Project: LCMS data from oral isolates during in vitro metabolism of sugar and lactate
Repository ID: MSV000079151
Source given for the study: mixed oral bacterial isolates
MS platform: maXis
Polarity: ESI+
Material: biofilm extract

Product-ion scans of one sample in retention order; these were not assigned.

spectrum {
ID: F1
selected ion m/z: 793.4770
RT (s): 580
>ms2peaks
m=793.4739 i=100
m=757.8890 i=16
m=756.8973 i=15
m=756.3824 i=12
m=751.4486 i=15
m=750.4554 i=14
m=749.9597 i=39
m=749.4374 i=20
m=454.3252 i=15
m=365.1389 i=33
}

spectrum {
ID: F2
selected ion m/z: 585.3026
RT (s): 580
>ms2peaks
m=585.3014 i=100
m=583.2944 i=24
m=582.0709 i=19
m=551.3297 i=30
m=541.2844 i=31
m=536.9699 i=19
m=355.2343 i=43
m=320.1729 i=19
m=311.1987 i=32
m=121.0667 i=27
}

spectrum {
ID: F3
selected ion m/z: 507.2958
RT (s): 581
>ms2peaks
m=507.2956 i=100
m=477.9446 i=16
m=471.3461 i=11
m=441.2349 i=9
m=362.1229 i=9
m=331.1625 i=9
m=287.1723 i=9
m=270.1382 i=16
m=144.0813 i=9
m=133.0859 i=9
}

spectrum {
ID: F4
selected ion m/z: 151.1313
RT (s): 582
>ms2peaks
m=151.1303 i=25
m=136.1078 i=12
m=135.1038 i=100
m=134.0962 i=39
m=121.0859 i=3
m=120.0805 i=13
m=107.0742 i=3
m=106.0654 i=3
m=95.0764 i=2
m=93.0677 i=4
}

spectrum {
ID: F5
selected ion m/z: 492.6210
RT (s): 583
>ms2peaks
m=490.9436 i=100
m=490.1936 i=52
m=474.5226 i=46
m=365.1334 i=89
m=347.1781 i=44
m=337.1724 i=49
m=233.0599 i=44
m=188.1047 i=52
m=177.1171 i=48
m=96.0804 i=46
}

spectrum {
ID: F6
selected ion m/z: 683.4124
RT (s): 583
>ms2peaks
m=683.4060 i=100
m=681.7763 i=4
m=639.3812 i=4
m=366.1385 i=11
m=365.1349 i=81
m=342.2123 i=7
m=341.2087 i=48
m=339.1834 i=4
m=247.2043 i=5
m=177.1110 i=4
}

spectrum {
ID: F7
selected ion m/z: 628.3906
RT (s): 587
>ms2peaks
m=595.3527 i=9
m=329.2383 i=9
m=328.2321 i=27
m=327.2282 i=100
m=326.2174 i=10
m=325.9720 i=14
m=325.2133 i=14
m=324.9701 i=23
m=323.9773 i=11
m=322.9730 i=25
}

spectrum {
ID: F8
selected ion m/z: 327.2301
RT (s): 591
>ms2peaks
m=327.2284 i=100
m=325.2111 i=52
m=303.3008 i=10
m=294.2333 i=9
m=273.1853 i=9
m=240.8396 i=8
m=233.1528 i=8
m=171.1206 i=11
m=158.9766 i=8
m=135.0041 i=9
}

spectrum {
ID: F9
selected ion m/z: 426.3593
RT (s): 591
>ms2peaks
m=426.3559 i=100
m=367.2853 i=7
m=355.2156 i=9
m=349.2020 i=4
m=337.2018 i=9
m=319.1913 i=5
m=278.8923 i=5
m=219.1744 i=4
m=206.1164 i=5
m=107.0844 i=4
}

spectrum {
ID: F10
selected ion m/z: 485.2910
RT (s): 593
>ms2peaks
m=485.2915 i=100
m=482.7909 i=9
m=482.3187 i=14
m=447.2581 i=9
m=445.2247 i=10
m=346.9445 i=11
m=341.3024 i=28
m=305.8745 i=8
m=150.0153 i=9
m=110.1040 i=8
}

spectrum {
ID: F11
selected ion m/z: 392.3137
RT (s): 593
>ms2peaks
m=392.3131 i=100
m=390.2946 i=62
m=367.1478 i=19
m=349.0012 i=21
m=325.1130 i=24
m=245.9314 i=20
m=202.9826 i=19
m=184.0772 i=18
m=159.0645 i=26
m=151.0751 i=19
}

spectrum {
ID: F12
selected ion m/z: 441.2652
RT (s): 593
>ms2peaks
m=441.2632 i=100
m=439.7392 i=11
m=428.3435 i=11
m=420.8166 i=10
m=420.7513 i=11
m=383.2179 i=11
m=375.2188 i=10
m=357.1759 i=14
m=264.2693 i=11
m=121.0622 i=10
}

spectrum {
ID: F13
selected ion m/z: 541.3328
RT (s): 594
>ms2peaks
m=541.3342 i=100
m=539.3966 i=12
m=515.7874 i=11
m=498.3640 i=12
m=451.2867 i=11
m=372.9056 i=12
m=345.2377 i=11
m=307.2091 i=11
m=253.1464 i=14
m=249.1158 i=14
}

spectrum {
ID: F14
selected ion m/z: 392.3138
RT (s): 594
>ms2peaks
m=392.3142 i=100
m=390.2988 i=25
m=367.8919 i=19
m=364.1833 i=18
m=351.6721 i=20
m=325.2061 i=28
m=288.9861 i=18
m=262.1674 i=21
m=135.1164 i=28
m=120.9769 i=20
}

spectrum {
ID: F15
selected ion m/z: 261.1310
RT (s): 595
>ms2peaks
m=261.1297 i=100
m=259.2823 i=11
m=259.1696 i=13
m=245.2235 i=11
m=240.0805 i=14
m=214.0108 i=12
m=189.1406 i=11
m=152.9547 i=12
m=150.0202 i=12
m=109.0977 i=12
}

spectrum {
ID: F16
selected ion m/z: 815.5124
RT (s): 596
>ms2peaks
m=815.5068 i=100
m=813.6805 i=17
m=656.7960 i=6
m=578.9546 i=5
m=343.2197 i=5
m=185.0751 i=9
m=184.0727 i=56
m=171.0672 i=7
m=135.0074 i=6
m=125.0035 i=6
}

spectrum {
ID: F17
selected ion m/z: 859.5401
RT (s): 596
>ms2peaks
m=859.5374 i=100
m=856.9210 i=9
m=822.5221 i=8
m=793.1882 i=10
m=778.4544 i=8
m=564.2334 i=10
m=534.6968 i=9
m=383.1891 i=8
m=348.9454 i=8
m=184.0709 i=10
}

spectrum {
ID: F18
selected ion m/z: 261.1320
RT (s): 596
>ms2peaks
m=261.1306 i=100
m=259.2804 i=29
m=245.2285 i=23
m=243.1740 i=15
m=231.1182 i=14
m=217.0699 i=16
m=205.9393 i=14
m=205.1945 i=16
m=203.1414 i=26
m=199.1475 i=15
}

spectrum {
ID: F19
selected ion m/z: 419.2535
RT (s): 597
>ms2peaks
m=419.2486 i=100
m=417.2355 i=8
m=400.7746 i=8
m=344.1549 i=8
m=333.1425 i=8
m=329.2202 i=8
m=272.1303 i=8
m=229.0653 i=8
m=220.1034 i=8
m=140.0723 i=8
}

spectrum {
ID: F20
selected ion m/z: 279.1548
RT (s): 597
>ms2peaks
m=275.1624 i=11
m=240.1050 i=12
m=231.9569 i=11
m=222.0950 i=11
m=184.0730 i=10
m=179.0078 i=13
m=164.1546 i=13
m=158.9991 i=11
m=149.0224 i=100
m=121.0272 i=17
}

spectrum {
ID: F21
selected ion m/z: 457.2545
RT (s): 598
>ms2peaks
m=457.2500 i=100
m=287.1343 i=7
m=285.1376 i=24
m=266.2789 i=5
m=236.1602 i=14
m=221.1755 i=28
m=192.1310 i=6
m=178.1180 i=12
m=164.1066 i=13
m=150.0860 i=6
}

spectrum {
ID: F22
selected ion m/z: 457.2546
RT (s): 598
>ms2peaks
m=457.2516 i=100
m=286.1387 i=15
m=285.1345 i=38
m=236.1608 i=12
m=221.1732 i=10
m=193.1355 i=8
m=178.1182 i=10
m=164.1046 i=12
m=136.0739 i=15
m=108.0442 i=7
}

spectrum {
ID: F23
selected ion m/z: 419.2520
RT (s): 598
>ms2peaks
m=419.2482 i=100
m=400.7467 i=12
m=361.2003 i=11
m=359.2236 i=14
m=359.1305 i=10
m=333.1780 i=10
m=331.0608 i=10
m=301.9919 i=11
m=226.9587 i=10
m=125.0002 i=10
}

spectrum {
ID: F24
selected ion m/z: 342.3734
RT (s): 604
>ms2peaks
m=342.3716 i=100
m=335.1582 i=5
m=333.7351 i=5
m=318.1817 i=5
m=310.3129 i=9
m=305.2206 i=6
m=301.1350 i=6
m=264.9622 i=5
m=230.2496 i=10
m=105.0329 i=5
}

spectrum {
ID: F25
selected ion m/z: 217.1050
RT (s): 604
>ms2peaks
m=217.1031 i=100
m=204.0501 i=13
m=187.1533 i=12
m=177.0175 i=12
m=172.0135 i=9
m=168.0921 i=11
m=166.9433 i=11
m=149.1318 i=11
m=133.9300 i=11
m=101.9522 i=12
}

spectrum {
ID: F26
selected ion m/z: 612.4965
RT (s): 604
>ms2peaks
m=557.9918 i=4
m=539.9976 i=4
m=384.7428 i=4
m=337.9622 i=5
m=328.2329 i=26
m=327.2289 i=100
m=325.2104 i=6
m=309.2587 i=7
m=308.2578 i=10
m=303.1726 i=4
}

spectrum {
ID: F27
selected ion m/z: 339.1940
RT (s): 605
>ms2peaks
m=339.1912 i=100
m=337.3185 i=12
m=337.2706 i=19
m=337.1060 i=14
m=297.1799 i=12
m=256.0138 i=12
m=230.2486 i=12
m=184.0732 i=13
m=174.1894 i=15
m=160.0827 i=13
}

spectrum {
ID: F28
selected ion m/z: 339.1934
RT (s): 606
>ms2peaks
m=339.1939 i=100
m=337.2710 i=28
m=337.1056 i=26
m=332.2136 i=12
m=276.9516 i=12
m=265.1308 i=12
m=257.1455 i=13
m=251.0830 i=12
m=175.1442 i=12
m=112.1243 i=11
}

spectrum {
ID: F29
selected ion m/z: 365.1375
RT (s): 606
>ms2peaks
m=365.1342 i=44
m=363.2424 i=12
m=349.2732 i=17
m=347.9500 i=11
m=327.2272 i=100
m=325.2131 i=14
m=269.0370 i=11
m=252.0805 i=11
m=188.1348 i=11
m=95.0493 i=10
}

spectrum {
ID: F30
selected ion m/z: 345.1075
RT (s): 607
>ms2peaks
m=345.1047 i=100
m=343.3752 i=8
m=343.2202 i=9
m=332.6962 i=4
m=291.7841 i=5
m=204.1014 i=4
m=156.1378 i=21
m=131.0620 i=4
m=100.0753 i=4
m=95.0861 i=4
}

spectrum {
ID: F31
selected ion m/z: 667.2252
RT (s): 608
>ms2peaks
m=386.1302 i=1
m=363.1180 i=1
m=348.1030 i=2
m=347.1042 i=7
m=346.1084 i=18
m=345.2353 i=2
m=345.1062 i=100
m=343.2227 i=3
m=157.1396 i=2
m=156.1372 i=12
}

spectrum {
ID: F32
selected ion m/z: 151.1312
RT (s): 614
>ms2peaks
m=151.1301 i=43
m=136.1080 i=17
m=135.1040 i=100
m=134.0960 i=32
m=122.0958 i=3
m=121.0850 i=3
m=120.0801 i=12
m=107.0716 i=3
m=106.0641 i=2
m=105.0682 i=2
}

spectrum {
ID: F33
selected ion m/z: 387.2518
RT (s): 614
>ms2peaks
m=387.2473 i=100
m=351.3400 i=18
m=342.2232 i=16
m=342.1790 i=14
m=328.2330 i=17
m=327.2272 i=33
m=259.0446 i=16
m=243.0809 i=14
m=175.0151 i=14
m=156.1417 i=16
}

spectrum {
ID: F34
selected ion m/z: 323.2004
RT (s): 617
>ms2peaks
m=323.1972 i=100
m=303.2426 i=55
m=282.1591 i=62
m=234.9554 i=59
m=201.1664 i=55
m=188.0911 i=65
m=136.9549 i=63
m=135.0032 i=58
m=133.0902 i=58
m=109.0645 i=72
}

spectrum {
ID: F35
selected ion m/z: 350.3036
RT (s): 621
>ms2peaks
m=350.3022 i=100
m=339.2075 i=8
m=310.1745 i=9
m=307.7363 i=10
m=296.9366 i=9
m=229.9852 i=9
m=213.9731 i=8
m=189.0915 i=9
m=171.9509 i=9
m=119.0844 i=9
}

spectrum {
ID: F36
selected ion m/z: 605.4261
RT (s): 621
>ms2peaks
m=605.4212 i=100
m=602.8477 i=14
m=410.7491 i=12
m=406.4968 i=15
m=341.1952 i=13
m=327.2336 i=21
m=183.1052 i=14
m=181.0803 i=14
m=161.1169 i=14
m=107.0866 i=12
}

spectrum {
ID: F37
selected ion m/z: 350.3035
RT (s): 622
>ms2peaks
m=350.3026 i=100
m=325.7382 i=11
m=311.1919 i=11
m=274.1372 i=12
m=270.3085 i=11
m=202.9091 i=13
m=190.9626 i=13
m=184.0707 i=20
m=179.1360 i=14
m=145.0697 i=15
}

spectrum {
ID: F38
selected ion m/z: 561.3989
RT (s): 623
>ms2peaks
m=561.3958 i=100
m=539.9706 i=7
m=507.2406 i=7
m=434.9772 i=9
m=387.0158 i=10
m=350.9228 i=8
m=327.2341 i=7
m=259.1443 i=7
m=221.1562 i=7
m=133.0846 i=8
}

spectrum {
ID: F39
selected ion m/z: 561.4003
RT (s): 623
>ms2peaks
m=561.3951 i=100
m=526.0580 i=10
m=474.9134 i=10
m=464.8060 i=11
m=257.0947 i=10
m=248.0837 i=12
m=212.1286 i=11
m=187.1072 i=12
m=172.1155 i=10
m=104.1070 i=10
}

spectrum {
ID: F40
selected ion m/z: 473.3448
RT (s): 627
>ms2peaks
m=473.3456 i=100
m=471.4544 i=8
m=455.3551 i=10
m=428.6840 i=9
m=425.8127 i=9
m=403.2253 i=10
m=360.1842 i=8
m=306.0156 i=10
m=173.0757 i=13
m=136.0412 i=8
}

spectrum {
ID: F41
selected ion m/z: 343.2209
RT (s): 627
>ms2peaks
m=343.2202 i=100
m=341.3590 i=15
m=341.2395 i=20
m=341.2030 i=47
m=334.7543 i=15
m=309.2045 i=14
m=283.2558 i=21
m=199.1141 i=16
m=107.0908 i=14
m=106.0859 i=27
}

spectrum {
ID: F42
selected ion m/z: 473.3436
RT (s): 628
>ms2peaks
m=473.3417 i=100
m=471.2745 i=18
m=401.3094 i=11
m=396.1868 i=11
m=262.9727 i=12
m=243.1712 i=11
m=229.1621 i=11
m=209.9314 i=11
m=174.0819 i=11
m=173.0739 i=11
}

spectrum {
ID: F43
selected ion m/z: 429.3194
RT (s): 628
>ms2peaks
m=429.3170 i=100
m=427.3227 i=6
m=407.7980 i=6
m=407.2182 i=10
m=380.2244 i=6
m=370.2130 i=6
m=361.2047 i=5
m=230.2299 i=5
m=198.9681 i=6
m=102.9810 i=6
}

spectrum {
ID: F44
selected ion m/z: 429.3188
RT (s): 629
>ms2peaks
m=429.3185 i=100
m=407.2061 i=10
m=389.1974 i=7
m=379.2046 i=7
m=378.9915 i=6
m=293.9846 i=6
m=268.8610 i=7
m=258.0434 i=6
m=169.0975 i=7
m=162.9384 i=7
}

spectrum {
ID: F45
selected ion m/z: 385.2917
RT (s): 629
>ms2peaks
m=385.2921 i=100
m=369.9298 i=15
m=328.2310 i=34
m=327.2276 i=80
m=314.2115 i=15
m=312.1617 i=17
m=309.9924 i=15
m=187.0964 i=14
m=144.9920 i=21
m=136.9364 i=17
}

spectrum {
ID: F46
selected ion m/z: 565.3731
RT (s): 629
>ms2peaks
m=565.3655 i=100
m=545.9017 i=10
m=377.2422 i=10
m=294.9442 i=13
m=270.3151 i=11
m=265.9645 i=10
m=249.0816 i=10
m=199.0945 i=13
m=155.0765 i=13
m=104.1091 i=10
}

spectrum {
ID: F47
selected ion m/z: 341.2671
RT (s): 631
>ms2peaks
m=341.2651 i=100
m=339.2417 i=6
m=339.1937 i=7
m=323.1976 i=9
m=250.2577 i=5
m=234.9618 i=6
m=179.1227 i=5
m=163.0740 i=6
m=133.0702 i=5
m=106.0861 i=5
}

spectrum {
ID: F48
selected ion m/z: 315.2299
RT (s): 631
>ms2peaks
m=315.2278 i=100
m=313.6931 i=23
m=297.1803 i=16
m=292.9857 i=16
m=257.1937 i=14
m=199.0804 i=18
m=190.1055 i=16
m=183.0973 i=15
m=149.0616 i=15
m=109.0958 i=15
}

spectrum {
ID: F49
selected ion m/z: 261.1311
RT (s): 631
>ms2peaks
m=261.1288 i=100
m=259.2757 i=11
m=249.1476 i=12
m=222.1788 i=10
m=220.0802 i=11
m=178.8937 i=10
m=162.0074 i=11
m=140.9383 i=10
m=133.1023 i=11
m=128.0674 i=14
}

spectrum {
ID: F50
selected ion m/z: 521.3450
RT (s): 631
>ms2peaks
m=521.3435 i=100
m=478.2938 i=12
m=409.7456 i=13
m=393.9598 i=11
m=327.2348 i=11
m=262.8933 i=11
m=258.8528 i=11
m=201.8871 i=12
m=185.0062 i=13
m=184.0761 i=25
}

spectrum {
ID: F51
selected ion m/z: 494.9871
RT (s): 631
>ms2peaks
m=494.9879 i=100
m=493.3282 i=23
m=492.3025 i=23
m=306.0173 i=61
m=262.9754 i=21
m=261.1344 i=16
m=223.9645 i=35
m=192.9969 i=25
m=191.9917 i=55
m=148.0186 i=21
}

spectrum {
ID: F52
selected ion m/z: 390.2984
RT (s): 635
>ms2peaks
m=390.2960 i=100
m=388.6998 i=8
m=388.2355 i=8
m=379.0067 i=8
m=357.0371 i=9
m=351.0121 i=12
m=329.9902 i=9
m=296.7035 i=11
m=295.9224 i=9
m=172.8865 i=9
}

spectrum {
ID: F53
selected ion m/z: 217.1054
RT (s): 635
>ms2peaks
m=217.1030 i=100
m=214.9787 i=11
m=213.0745 i=10
m=204.1015 i=12
m=195.9672 i=9
m=185.0466 i=12
m=164.0988 i=11
m=159.1123 i=9
m=149.0542 i=12
m=119.0800 i=9
}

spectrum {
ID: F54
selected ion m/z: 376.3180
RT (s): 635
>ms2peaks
m=376.3203 i=100
m=374.2330 i=17
m=326.8920 i=14
m=326.3381 i=16
m=295.1936 i=14
m=288.8983 i=15
m=271.1500 i=13
m=251.9384 i=16
m=236.9364 i=13
m=227.0730 i=13
}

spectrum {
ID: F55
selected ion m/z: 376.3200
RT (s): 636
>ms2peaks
m=376.3186 i=100
m=372.2606 i=14
m=316.1829 i=17
m=291.9168 i=15
m=265.1212 i=13
m=246.9971 i=13
m=227.1090 i=14
m=216.1709 i=16
m=190.8965 i=15
m=187.1146 i=14
}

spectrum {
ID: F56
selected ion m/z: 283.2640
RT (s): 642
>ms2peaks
m=283.2652 i=100
m=281.1612 i=10
m=269.2365 i=8
m=259.0803 i=12
m=247.2132 i=9
m=174.0584 i=8
m=160.1233 i=8
m=157.0956 i=12
m=156.0223 i=11
m=123.1163 i=7
}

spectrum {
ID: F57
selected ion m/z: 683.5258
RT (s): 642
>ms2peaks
m=683.5248 i=71
m=637.5174 i=35
m=402.2496 i=13
m=386.2442 i=13
m=384.2401 i=42
m=357.2498 i=16
m=356.2487 i=62
m=339.2382 i=15
m=338.2348 i=100
m=326.2383 i=19
}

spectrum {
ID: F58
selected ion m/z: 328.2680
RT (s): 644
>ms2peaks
m=326.3795 i=100
m=326.2990 i=48
m=320.2770 i=42
m=311.2729 i=55
m=286.3111 i=42
m=281.7686 i=42
m=202.0371 i=42
m=186.2229 i=51
m=180.9173 i=39
m=125.9860 i=41
}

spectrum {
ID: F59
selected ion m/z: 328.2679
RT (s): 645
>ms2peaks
m=326.3792 i=100
m=326.2208 i=58
m=323.3324 i=54
m=291.2610 i=46
m=282.2830 i=45
m=271.2385 i=48
m=162.1011 i=45
m=140.9997 i=45
m=123.1140 i=44
m=112.9541 i=48
}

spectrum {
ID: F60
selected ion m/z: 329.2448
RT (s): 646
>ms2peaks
m=329.2439 i=50
m=327.2291 i=100
m=327.1908 i=9
m=300.2863 i=16
m=286.3103 i=15
m=271.2352 i=12
m=241.2663 i=10
m=238.1204 i=8
m=204.0930 i=8
m=97.9978 i=9
}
